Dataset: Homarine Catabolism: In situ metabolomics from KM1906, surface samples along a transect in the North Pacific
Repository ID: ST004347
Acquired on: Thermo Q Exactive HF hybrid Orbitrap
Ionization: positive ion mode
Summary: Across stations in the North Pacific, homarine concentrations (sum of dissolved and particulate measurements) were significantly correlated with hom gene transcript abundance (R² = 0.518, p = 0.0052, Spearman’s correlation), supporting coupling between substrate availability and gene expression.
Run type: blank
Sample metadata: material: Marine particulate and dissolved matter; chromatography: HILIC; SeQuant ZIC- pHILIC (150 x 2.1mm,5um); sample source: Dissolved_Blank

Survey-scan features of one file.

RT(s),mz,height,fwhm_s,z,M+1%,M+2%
4,231.116,1.4e7,4,1,9,4
4,61.040,1.7e6,3,-,-,-
4,60.045,1.6e6,3,-,-,-
4,89.035,8.9e5,6,-,-,-
4,93.022,1.4e5,15,-,-,-
5,113.108,2.3e8,3,-,-,-
5,74.097,8.2e7,6,1,4,-
5,96.081,5.2e7,3,-,-,-
5,72.082,4.3e7,4,1,4,-
5,88.076,2.8e7,4,1,4,-
5,132.102,2.4e7,3,-,-,-
5,114.092,2.1e7,3,1,5,-
5,116.107,2.0e7,3,-,-,-
5,112.076,1.3e7,3,1,8,-
5,98.097,1.2e7,3,-,-,-
5,70.066,8.4e6,3,-,-,-
5,100.113,7.4e6,3,-,-,-
5,130.087,6.1e6,3,-,-,-
5,87.092,2.6e6,8,-,-,-
5,131.118,2.0e6,9,1,4,-
5,94.066,1.6e6,3,-,-,-
5,85.077,1.5e6,3,-,-,-
5,86.061,1.5e6,4,-,-,-
5,144.138,1.3e6,3,-,-,-
5,90.092,9.1e5,3,-,-,-
5,118.087,8.6e5,9,-,-,-
5,80.050,6.2e5,6,-,-,-
5,86.097,5.6e5,6,-,-,-
5,118.123,2.1e5,3,-,-,-
6,128.954,1.4e6,5,-,-,-
6,89.108,1.2e6,6,-,-,-
6,139.018,3.2e5,4,-,-,-
6,123.041,2.1e5,4,-,-,-
7,383.400,2.0e5,33,1,34,-
7,144.928,1.3e5,3,-,-,-
8,107.967,2.1e5,6,-,-,-
9,324.077,6.8e5,6,-,-,-
9,397.167,5.1e5,4,-,-,-
9,284.197,4.1e5,86,-,-,-
9,369.135,3.1e5,6,-,-,-
10,520.356,2.0e5,22,1,40,-
11,339.265,3.7e5,87,1,20,-
11,194.085,3.0e5,85,-,-,-
16,102.128,1.6e5,19,-,-,-
17,341.104,8.6e5,85,1,7,-
18,100.076,7.6e5,26,1,4,-
18,259.148,6.4e5,13,1,12,5
19,269.035,3.6e5,85,-,-,-
19,296.046,4.2e6,85,-,-,-
19,213.099,1.7e5,99,-,-,-
20,87.092,6.1e5,82,-,-,-
27,144.982,1.3e5,81,-,-,-
29,98.097,2.5e5,42,-,-,-
30,100.076,3.8e5,92,-,-,-
33,297.050,1.8e5,85,-,-,-
34,130.159,2.5e5,36,-,-,-
38,84.064,1.5e5,53,-,-,-
40,125.071,1.9e5,34,1,9,-
42,85.077,1.3e5,60,-,-,-
43,130.159,2.1e5,5,-,-,-
47,130.159,2.3e5,17,-,-,-
49,128.954,4.1e5,67,-,-,-
49,70.066,3.2e5,20,-,-,-
64,130.159,2.5e5,8,-,-,-
64,112.076,1.9e5,24,-,-,-
64,125.071,1.9e5,28,-,-,-
66,112.062,1.5e5,15,-,-,-
69,70.066,3.7e5,37,-,-,-
73,125.071,2.0e5,17,-,-,-
74,130.159,2.6e5,8,-,-,-
82,89.108,2.6e5,15,-,-,-
82,130.159,2.4e5,7,-,-,-
88,89.108,2.6e5,11,-,-,-
92,75.101,2.6e5,113,-,-,-
93,460.270,3.4e5,11,1,28,6
93,432.239,3.4e5,12,1,30,-
93,415.212,2.0e5,12,1,30,-
95,236.113,4.8e5,8,1,8,-
95,130.159,3.4e5,102,-,-,-
96,367.095,2.0e5,11,-,-,-
96,159.065,1.7e5,8,-,-,-
96,309.041,1.5e5,13,-,-,-
97,101.060,2.3e5,12,-,-,-
97,272.970,1.7e5,15,-,-,-
97,181.123,1.5e5,12,-,-,-
98,259.148,1.5e6,15,1,14,5
98,163.076,1.5e6,9,1,11,-
98,239.128,1.3e6,10,1,15,-
98,284.186,5.5e5,11,1,18,-
98,158.154,2.9e5,12,1,9,-
98,235.154,1.7e5,8,-,-,-
99,183.078,2.8e5,7,-,-,-
100,252.217,1.6e5,7,-,-,-
100,202.144,1.5e5,9,-,-,-
100,238.165,1.3e5,8,-,-,-
101,228.069,1.1e6,9,1,11,4
101,217.107,5.7e5,8,1,14,-
101,245.096,3.0e5,8,1,12,-
101,95.050,1.4e5,17,-,-,-
102,199.181,1.6e6,10,1,11,-
102,207.159,9.1e5,7,1,10,-
102,273.127,8.2e5,8,1,12,-
102,224.186,5.0e5,7,1,11,-
102,234.134,2.9e5,9,1,11,-
102,144.138,2.3e5,8,-,-,-
102,173.081,1.6e5,7,-,-,-
102,169.086,1.5e5,9,-,-,-
102,250.051,1.4e5,8,-,-,-
102,188.128,1.3e5,6,-,-,-
103,163.133,1.2e7,8,1,8,-
103,180.160,4.0e6,7,1,9,-
103,149.060,2.8e6,8,1,9,-
103,251.186,1.4e6,8,1,12,-
103,105.034,7.2e5,10,1,8,-
103,256.155,4.8e5,10,1,15,-
103,208.191,3.7e5,8,1,13,-
103,130.087,3.0e5,8,-,-,-
103,119.069,2.9e5,19,-,-,-
103,228.123,2.6e5,8,1,13,-
103,153.091,1.4e5,9,-,-,-
104,107.071,1.1e6,7,1,4,-
104,89.060,4.3e5,8,-,-,-
105,211.097,1.3e6,8,1,8,-
105,170.027,1.7e5,11,-,-,-
105,169.123,1.6e5,11,-,-,-
105,223.087,3.0e6,12,1,16,1
105,275.143,8.3e5,7,1,12,-
105,180.102,3.9e5,12,1,10,-
105,213.160,2.4e5,8,1,20,-
105,73.066,2.3e5,13,-,-,-
105,204.102,2.3e5,9,-,-,-
105,210.059,2.2e5,9,-,-,-
105,191.128,1.8e5,8,-,-,-
105,208.155,1.6e5,6,-,-,-
105,237.170,1.4e5,8,-,-,-
107,171.149,7.3e6,8,1,9,-
107,196.170,6.5e6,10,1,13,-
107,198.185,3.2e6,12,1,12,-
107,124.087,5.7e5,106,-,-,-
107,230.085,5.0e5,7,1,12,-
107,149.117,2.8e5,6,-,-,-
107,246.170,1.7e5,8,-,-,-
107,155.107,1.5e5,10,-,-,-
107,146.118,5.0e5,7,1,8,-
107,183.102,2.8e5,7,-,-,-
107,212.075,2.0e5,9,-,-,-
107,86.097,1.4e5,8,-,-,-
108,150.092,1.5e5,9,-,-,-
109,179.064,3.0e5,8,-,-,-
110,194.154,8.1e5,10,1,13,-
110,142.123,3.4e5,15,-,-,-
110,156.139,2.7e5,9,1,19,-
110,172.133,1.9e5,24,-,-,-
110,196.118,1.9e5,5,-,-,-
110,229.228,1.8e5,11,-,-,-
110,286.053,1.4e5,8,-,-,-
110,109.102,1.3e5,16,-,-,-
111,184.170,3.0e7,10,1,12,1
111,193.144,1.1e6,7,1,9,-
111,210.170,5.5e5,7,1,10,16
111,236.107,3.3e5,16,1,22,-
111,136.076,3.1e5,6,-,-,-
111,225.196,2.9e5,17,-,-,-
111,238.202,2.8e5,5,1,12,-
111,367.333,1.5e5,7,-,-,-
111,117.091,1.4e5,17,-,-,-
112,92.038,8.4e5,431,-,-,-
112,135.102,6.1e5,5,-,-,-
112,388.255,2.4e5,8,-,-,-
112,196.089,1.9e5,10,1,17,-
112,98.097,1.8e5,269,-,-,-
112,347.243,1.6e5,11,-,-,-
112,162.091,1.6e5,15,-,-,-
112,282.113,1.4e5,8,-,-,-
113,195.092,3.0e7,11,1,15,1
113,221.108,4.5e5,13,1,21,-
113,165.113,2.6e5,6,-,-,-
113,200.107,1.9e5,14,-,-,-
113,182.139,1.8e5,6,-,-,-
113,185.107,1.7e5,10,-,-,-
114,211.087,9.0e6,17,1,14,-
114,222.092,2.3e6,15,1,15,-
114,172.076,1.9e6,26,1,14,-
114,256.145,1.3e6,9,1,17,-
114,344.229,2.2e5,9,1,17,-
114,252.102,1.5e5,20,-,-,-
114,235.087,1.3e5,21,-,-,-
115,156.081,1.4e5,9,-,-,-
115,158.060,4.0e5,9,1,15,-
117,166.086,1.9e6,6,1,9,-
117,182.060,4.8e5,12,1,18,-
117,180.081,4.5e5,11,1,17,-
117,152.107,2.3e5,14,-,-,-
117,125.060,2.1e5,6,-,-,-
117,198.149,1.8e5,17,-,-,-
117,257.107,1.4e5,16,-,-,-
117,207.092,1.7e6,13,1,15,-
117,186.092,6.4e5,14,1,12,-
117,124.087,6.1e5,14,-,-,-
117,171.092,5.6e5,10,-,-,-
117,264.102,2.5e5,15,-,-,-
117,256.108,1.9e5,10,-,-,-
118,284.140,2.8e6,11,1,18,-
118,130.065,2.9e5,8,-,-,-
118,126.092,2.1e5,7,-,-,-
118,300.202,2.0e5,6,-,-,-
118,84.064,1.8e5,144,-,-,-
118,179.128,1.8e5,7,-,-,-
119,185.117,1.8e5,11,-,-,-
119,159.092,1.4e5,10,-,-,-
120,145.076,2.8e6,9,1,9,-
120,248.186,2.7e5,10,-,-,-
120,143.107,1.8e5,7,-,-,-
120,225.102,1.5e5,29,-,-,-
120,151.092,1.3e5,7,-,-,-
121,183.056,9.7e5,11,1,14,-
121,167.107,3.5e5,9,1,11,-
121,208.087,3.0e5,13,1,16,-
121,133.076,1.9e5,7,-,-,-
122,157.076,1.4e6,7,1,11,-
122,239.149,3.8e5,6,1,13,-
122,148.076,2.1e5,9,-,-,-
123,196.076,3.0e6,12,1,14,-
123,100.076,1.9e6,6,1,5,-
123,174.092,9.1e5,9,1,13,-
123,256.176,2.1e5,6,-,-,-
123,184.076,1.8e5,19,-,-,-
123,170.118,1.4e5,16,-,-,-
123,111.045,1.3e5,5,-,-,-
123,210.092,1.3e5,19,-,-,-
124,190.050,5.3e6,7,1,10,-
124,138.092,1.5e6,10,1,8,-
124,172.039,9.5e5,6,1,11,-
124,96.081,5.9e5,36,-,-,-
124,238.087,4.3e5,27,-,-,-
124,249.103,1.6e5,29,-,-,-
125,250.087,1.3e6,11,1,17,-
125,251.118,1.3e5,23,-,-,-
125,300.113,1.3e5,14,-,-,-
126,152.128,4.5e5,6,-,-,-
126,135.102,3.2e5,7,-,-,-
126,117.091,1.4e5,6,-,-,-
127,131.060,2.4e5,3,-,-,-
127,213.103,2.1e5,13,-,-,-
127,114.092,1.5e7,6,1,7,-
127,227.082,8.2e5,17,-,-,-
127,112.076,6.3e5,7,-,-,-
127,301.098,3.2e5,10,1,19,-
127,177.102,1.6e5,14,-,-,-
128,160.076,4.6e6,10,1,11,-
128,195.123,2.3e6,5,1,9,-
128,212.149,4.6e5,5,-,-,-
128,158.071,2.7e5,10,-,-,-
128,268.061,1.5e5,8,-,-,-
128,302.196,1.4e5,5,-,-,-
129,181.076,8.4e5,15,1,13,-
129,249.066,2.2e5,15,-,-,-
129,134.060,2.2e5,6,-,-,-
129,208.133,1.7e5,10,-,-,-
129,267.085,1.7e5,12,-,-,-
130,124.076,7.3e6,8,1,8,-
130,208.016,1.8e5,8,-,-,-
131,273.103,2.7e5,17,-,-,-
131,111.056,2.4e5,5,-,-,-
132,131.061,2.8e6,6,1,8,-
132,111.064,4.5e5,4,-,-,-
132,186.055,4.3e5,14,-,-,-
132,182.154,1.4e5,8,-,-,-
133,146.060,2.5e7,6,1,10,-
133,154.050,8.1e5,9,-,-,-
133,237.102,5.7e5,15,1,17,-
133,201.103,4.9e5,10,1,16,-
133,238.098,3.6e5,10,-,-,-
133,133.076,3.6e5,6,-,-,-
133,153.022,3.3e5,5,-,-,-
133,230.118,1.9e5,4,-,-,-
133,227.176,1.9e5,8,-,-,-
133,162.055,1.7e5,8,-,-,-
133,165.102,1.5e5,14,-,-,-
134,239.082,5.8e6,7,1,14,-
134,224.071,4.3e6,5,1,14,5
134,138.055,9.8e5,6,-,-,-
134,202.180,7.1e5,6,-,-,-
134,265.098,4.2e5,15,1,18,-
134,196.087,3.4e5,12,-,-,-
134,240.066,2.6e5,29,-,-,-
134,241.097,1.9e5,12,-,-,-
134,263.082,1.6e5,6,-,-,-
134,155.107,1.4e5,5,-,-,-
135,110.060,2.1e7,4,1,7,-
135,200.071,9.7e6,4,1,13,2
135,197.071,3.2e6,12,1,12,-
135,161.071,3.1e6,7,1,11,-
135,151.097,3.0e6,4,1,7,-
135,180.102,2.6e6,4,1,13,-
135,251.082,2.5e6,4,1,18,-
135,215.082,2.4e6,4,-,-,-
135,168.123,2.1e6,4,-,-,-
135,214.050,2.0e6,4,1,14,-
135,187.087,1.8e6,5,1,13,-
135,198.055,1.8e6,6,1,15,-
135,178.086,1.5e6,4,1,13,-
135,226.050,1.4e6,4,1,16,-
135,216.102,1.3e6,4,1,13,-
135,266.081,1.2e6,12,-,-,-
135,225.066,1.1e6,5,1,19,-
135,223.971,1.1e6,5,1,9,99
135,216.066,1.0e6,4,1,15,-
135,171.055,1.0e6,7,1,14,-
135,184.087,9.3e5,6,1,11,-
135,194.118,9.0e5,4,-,-,-
135,95.061,7.0e5,4,-,-,-
135,199.087,6.3e5,8,-,-,-
135,241.061,6.1e5,5,-,-,-
135,255.077,6.1e5,6,1,15,-
135,224.082,6.1e5,6,1,11,-
135,198.066,6.0e5,4,-,-,-
135,151.087,5.8e5,7,-,-,-
135,98.061,5.7e5,4,-,-,-
135,229.097,5.6e5,5,-,-,-
135,230.081,5.2e5,4,-,-,-
135,267.077,5.1e5,6,1,23,-
135,212.071,5.1e5,6,-,-,-
135,175.087,4.9e5,11,-,-,-
135,163.087,4.8e5,5,-,-,-
135,212.082,4.5e5,6,-,-,-
135,185.071,4.2e5,7,-,-,-
135,192.102,3.8e5,4,-,-,-
135,192.066,3.8e5,4,-,-,-
135,228.065,3.7e5,5,-,-,-
135,170.060,3.5e5,7,-,-,-
135,128.050,3.4e5,9,-,-,-
135,190.086,3.4e5,4,-,-,-
135,228.102,3.3e5,20,-,-,-
135,177.066,3.1e5,11,-,-,-
135,206.081,3.1e5,4,-,-,-
135,123.056,3.1e5,5,-,-,-
135,240.077,3.0e5,5,-,-,-
135,176.071,3.0e5,8,-,-,-
135,218.081,2.9e5,4,-,-,-
135,253.097,2.9e5,5,-,-,-
135,130.087,2.8e5,4,-,-,-
135,280.097,2.6e5,5,-,-,-
135,136.040,2.4e5,45,-,-,-
135,242.081,2.1e5,6,-,-,-
135,122.060,2.1e5,10,-,-,-
135,242.045,2.0e5,5,-,-,-
135,254.081,1.8e5,6,-,-,-
135,243.113,1.8e5,5,-,-,-
135,307.108,1.8e5,4,-,-,-
135,244.061,1.7e5,6,-,-,-
135,208.097,1.7e5,6,-,-,-
135,237.066,1.7e5,5,-,-,-
135,134.071,1.7e5,6,-,-,-
135,277.098,1.7e5,14,-,-,-
135,281.092,1.7e5,6,-,-,-
135,317.092,1.6e5,5,-,-,-
135,194.081,1.6e5,4,-,-,-
135,244.097,1.6e5,5,-,-,-
135,290.093,1.5e5,5,-,-,-
135,309.087,1.4e5,4,-,-,-
135,252.077,1.4e5,6,-,-,-
135,206.118,1.4e5,5,-,-,-
135,257.092,1.4e5,6,-,-,-
135,205.061,1.4e5,7,-,-,-
135,257.056,1.4e5,5,-,-,-
135,177.055,1.4e5,7,-,-,-
135,269.092,1.3e5,6,-,-,-
135,160.087,1.3e5,4,-,-,-
135,218.045,1.3e5,4,-,-,-
135,174.055,1.9e8,4,1,11,-
135,188.071,1.7e7,4,1,12,1
135,147.055,1.3e7,5,1,9,-
135,152.071,9.6e6,4,1,9,-
135,202.087,6.4e6,4,1,12,-
135,247.167,6.0e6,4,1,13,-
135,166.086,3.6e6,4,1,11,-
135,173.071,3.4e6,5,-,-,-
135,124.087,2.5e6,4,1,8,-
135,164.071,2.1e6,5,1,11,-
135,140.034,2.1e6,4,-,-,-
135,201.066,2.1e6,5,1,12,-
135,213.066,1.9e6,4,1,18,-
135,150.055,1.6e6,4,-,-,-
135,239.139,1.2e6,4,1,15,-
135,137.071,1.1e6,7,1,10,-
135,150.076,1.1e6,4,-,-,-
135,284.197,9.8e5,4,-,-,-
135,88.040,9.6e5,4,-,-,-
135,149.071,6.5e5,9,-,-,-
135,199.050,5.5e5,8,-,-,-
135,203.082,5.5e5,4,-,-,-
135,204.066,5.2e5,5,-,-,-
135,175.052,5.2e5,5,-,-,-
135,130.065,5.1e5,4,-,-,-
135,169.076,4.4e5,11,-,-,-
135,217.061,4.2e5,4,-,-,-
135,178.050,4.2e5,4,-,-,-
135,243.077,3.5e5,4,-,-,-
135,300.134,3.2e5,7,-,-,-
